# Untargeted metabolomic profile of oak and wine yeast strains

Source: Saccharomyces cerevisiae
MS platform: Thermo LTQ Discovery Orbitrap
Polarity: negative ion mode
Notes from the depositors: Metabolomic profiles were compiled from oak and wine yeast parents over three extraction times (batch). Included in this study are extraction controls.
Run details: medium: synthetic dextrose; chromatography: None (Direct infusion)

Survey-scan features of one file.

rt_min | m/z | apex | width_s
0.15 | 89.025 | 6.0e5 | 9
0.15 | 352.833 | 4.8e5 | 7
0.15 | 78.959 | 4.1e5 | 9
0.15 | 228.205 | 2.4e5 | 8
0.15 | 143.036 | 2.0e5 | 14
0.15 | 223.029 | 1.2e5 | 11
0.15 | 131.036 | 1.0e5 | 11
0.15 | 272.232 | 5.8e4 | 8
0.15 | 300.263 | 4.8e4 | 7
0.15 | 114.057 | 4.1e4 | 7
0.15 | 104.036 | 3.5e4 | 4
0.16 | 101.025 | 6.8e5 | 11
0.16 | 113.025 | 5.6e5 | 11
0.16 | 71.014 | 3.9e5 | 11
0.16 | 128.036 | 2.7e5 | 11
0.16 | 234.879 | 1.4e5 | 6
0.16 | 95.014 | 9.7e4 | 10
0.16 | 370.804 | 4.8e4 | 6
0.16 | 490.752 | 4.4e4 | 3
0.16 | 332.848 | 3.2e4 | 3
0.16 | 138.981 | 2.7e4 | 8
0.17 | 97.960 | 1.2e5 | 9
0.17 | 289.034 | 5.1e4 | 9
0.17 | 156.937 | 2.5e4 | 4
0.18 | 96.970 | 1.1e6 | 5
0.18 | 368.807 | 2.2e5 | 7
0.18 | 495.043 | 1.2e5 | 8
0.18 | 254.959 | 8.6e4 | 9
0.18 | 374.816 | 6.0e4 | 9
0.18 | 504.730 | 4.6e4 | 3
0.18 | 297.047 | 4.4e4 | 6
0.18 | 165.042 | 3.1e4 | 5
0.19 | 194.937 | 9.2e5 | 5
0.19 | 232.893 | 2.8e5 | 8
0.19 | 404.045 | 1.3e5 | 5
0.19 | 108.997 | 8.3e4 | 8
0.19 | 278.027 | 4.3e4 | 4
0.19 | 118.981 | 1.4e5 | 11
0.19 | 434.929 | 1.3e5 | 7
0.19 | 174.938 | 1.2e5 | 4
0.19 | 224.948 | 1.2e5 | 9
0.19 | 285.010 | 1.2e5 | 5
0.19 | 174.947 | 1.0e5 | 7
0.19 | 232.902 | 5.9e4 | 9
0.19 | 114.028 | 4.3e4 | 7
0.19 | 285.019 | 2.7e4 | 4
0.20 | 161.046 | 3.0e5 | 13
0.20 | 59.014 | 2.3e5 | 5
0.20 | 379.069 | 2.0e5 | 4
0.20 | 272.056 | 1.1e5 | 3
0.20 | 125.025 | 8.7e4 | 7
0.20 | 378.073 | 5.0e4 | 5
0.20 | 184.986 | 4.8e4 | 9
0.20 | 221.013 | 4.2e4 | 10
0.20 | 406.767 | 3.3e4 | 4
0.21 | 85.030 | 1.5e5 | 11
0.21 | 393.085 | 1.5e5 | 3
0.21 | 450.903 | 1.1e5 | 6
0.21 | 390.790 | 7.4e4 | 6
0.21 | 129.020 | 4.5e4 | 8
0.21 | 321.211 | 4.2e4 | 8
0.22 | 277.024 | 7.1e5 | 5
0.22 | 277.033 | 5.3e5 | 6
0.22 | 306.077 | 2.9e5 | 12
0.22 | 314.980 | 2.2e5 | 9
0.22 | 134.916 | 1.6e5 | 11
0.22 | 270.840 | 1.4e5 | 7
0.22 | 194.947 | 6.7e4 | 9
0.22 | 205.053 | 5.9e4 | 14
0.22 | 485.791 | 5.1e4 | 6
0.22 | 216.929 | 4.8e4 | 4
0.22 | 265.012 | 4.2e4 | 6
0.22 | 319.925 | 3.9e4 | 5
0.22 | 171.007 | 3.8e4 | 5
0.22 | 310.012 | 2.7e4 | 4
0.23 | 111.009 | 2.2e5 | 5
0.23 | 168.991 | 1.3e5 | 9
0.23 | 292.822 | 1.0e5 | 5
0.23 | 321.064 | 6.2e4 | 4
0.23 | 344.033 | 4.7e4 | 7
0.23 | 775.466 | 4.4e4 | 3
0.23 | 280.986 | 4.1e4 | 6
0.23 | 132.031 | 2.7e5 | 5
0.23 | 174.089 | 2.0e5 | 10
0.23 | 254.866 | 1.9e5 | 8
0.23 | 206.938 | 1.1e5 | 10
0.23 | 168.028 | 9.2e4 | 7
0.23 | 154.063 | 6.0e4 | 2
0.23 | 217.013 | 5.3e4 | 6
0.23 | 281.970 | 5.1e4 | 6
0.23 | 303.952 | 4.3e4 | 8
0.23 | 412.771 | 4.2e4 | 3
0.23 | 425.259 | 3.8e4 | 4
0.23 | 99.009 | 3.2e4 | 7
0.24 | 367.106 | 2.7e6 | 3
0.24 | 146.046 | 1.2e6 | 6
0.24 | 145.062 | 9.5e5 | 12
0.24 | 131.083 | 2.7e5 | 21
0.24 | 325.126 | 2.1e5 | 4
0.24 | 351.222 | 2.1e5 | 6
0.24 | 247.064 | 1.6e5 | 3
0.24 | 127.052 | 8.8e4 | 13
0.24 | 326.110 | 7.7e4 | 5
0.24 | 188.057 | 5.7e4 | 7
0.24 | 376.945 | 5.6e4 | 7
0.24 | 115.041 | 5.2e4 | 13
0.24 | 555.155 | 5.1e4 | 2
0.24 | 157.032 | 4.7e4 | 3
0.24 | 354.152 | 4.3e4 | 5
0.24 | 472.886 | 4.2e4 | 3
0.24 | 215.033 | 3.6e4 | 10
0.24 | 308.796 | 3.6e4 | 2
0.25 | 366.110 | 5.7e5 | 3
0.25 | 307.085 | 1.4e5 | 3
0.25 | 187.042 | 9.4e4 | 3
0.25 | 139.008 | 9.0e4 | 4
0.25 | 276.848 | 7.2e4 | 7
0.25 | 439.274 | 4.3e4 | 4
0.25 | 85.011 | 3.8e4 | 5
0.25 | 212.946 | 3.7e4 | 6
0.25 | 428.746 | 3.2e4 | 3
0.25 | 280.995 | 3.1e4 | 3
0.25 | 290.871 | 3.0e4 | 3
0.26 | 179.057 | 1.0e6 | 13
0.26 | 359.120 | 5.1e5 | 5
0.26 | 184.002 | 1.4e5 | 6
0.26 | 283.030 | 1.1e5 | 7
0.26 | 336.962 | 8.4e4 | 7
0.26 | 228.919 | 7.3e4 | 6
0.26 | 154.063 | 6.6e4 | 4
0.26 | 153.017 | 5.1e4 | 9
0.26 | 246.067 | 4.9e4 | 3
0.26 | 104.036 | 4.6e4 | 2
0.26 | 201.038 | 4.0e4 | 5
0.27 | 141.017 | 1.0e5 | 7
0.27 | 156.991 | 8.1e4 | 9
0.27 | 199.002 | 2.9e4 | 6
0.28 | 57.035 | 7.8e4 | 6
0.28 | 158.971 | 6.0e4 | 7
0.28 | 195.883 | 3.6e4 | 6
0.28 | 167.044 | 4.8e4 | 11
0.28 | 244.893 | 4.3e4 | 6
0.28 | 132.937 | 3.5e4 | 8
0.30 | 149.046 | 3.9e4 | 3
0.30 | 251.098 | 3.5e4 | 6
0.30 | 268.860 | 3.4e4 | 9
0.30 | 112.986 | 3.3e4 | 5
0.31 | 281.108 | 6.8e4 | 10
0.31 | 216.125 | 5.1e4 | 7
0.31 | 240.881 | 4.2e4 | 4
0.31 | 195.896 | 3.9e4 | 11
0.31 | 216.956 | 3.7e4 | 4
0.31 | 327.302 | 3.5e4 | 4
0.31 | 174.909 | 3.3e4 | 8
0.31 | 316.888 | 2.8e4 | 6
0.32 | 274.869 | 4.4e4 | 13
0.32 | 252.886 | 5.3e4 | 10
0.32 | 699.545 | 4.5e4 | 2
0.32 | 101.061 | 2.6e4 | 2
0.33 | 235.041 | 4.8e4 | 5
0.34 | 311.296 | 5.3e4 | 22
0.34 | 77.970 | 4.2e4 | 10
0.34 | 256.855 | 4.2e4 | 10
0.34 | 154.916 | 3.9e4 | 10
0.35 | 147.068 | 5.3e4 | 6
0.35 | 117.037 | 2.5e4 | 5
0.36 | 290.842 | 4.8e4 | 12
0.36 | 399.860 | 3.0e4 | 8
0.36 | 248.870 | 3.4e4 | 16
0.37 | 238.860 | 4.1e4 | 11
0.37 | 316.693 | 3.3e4 | 3
0.38 | 94.981 | 2.6e6 | 15
0.38 | 159.007 | 1.1e5 | 21
0.38 | 320.844 | 9.4e4 | 5
0.38 | 198.906 | 7.2e4 | 15
0.38 | 211.061 | 4.6e4 | 20
0.38 | 330.864 | 4.0e4 | 10
0.38 | 327.302 | 3.7e4 | 3
0.38 | 279.003 | 3.6e4 | 4
0.41 | 173.105 | 2.0e5 | 16
0.41 | 236.862 | 2.0e5 | 13
0.41 | 342.826 | 1.6e5 | 6
0.41 | 276.854 | 1.3e5 | 6
0.41 | 222.886 | 1.2e5 | 7
0.41 | 270.849 | 7.1e4 | 10
0.41 | 196.963 | 6.8e4 | 6
0.41 | 318.901 | 6.5e4 | 6
0.41 | 354.832 | 6.5e4 | 10
0.41 | 308.928 | 5.4e4 | 17
0.41 | 230.950 | 5.0e4 | 14
0.42 | 66.085 | 2.4e4 | 16
0.43 | 145.099 | 4.8e4 | 13
0.43 | 485.791 | 4.7e4 | 6
0.43 | 76.964 | 2.8e4 | 3
0.45 | 132.937 | 3.6e4 | 6
0.45 | 196.947 | 3.6e4 | 10
0.46 | 266.881 | 3.4e4 | 4
0.48 | 160.950 | 2.4e5 | 11
0.48 | 60.993 | 6.8e4 | 6
0.48 | 382.818 | 4.3e4 | 2
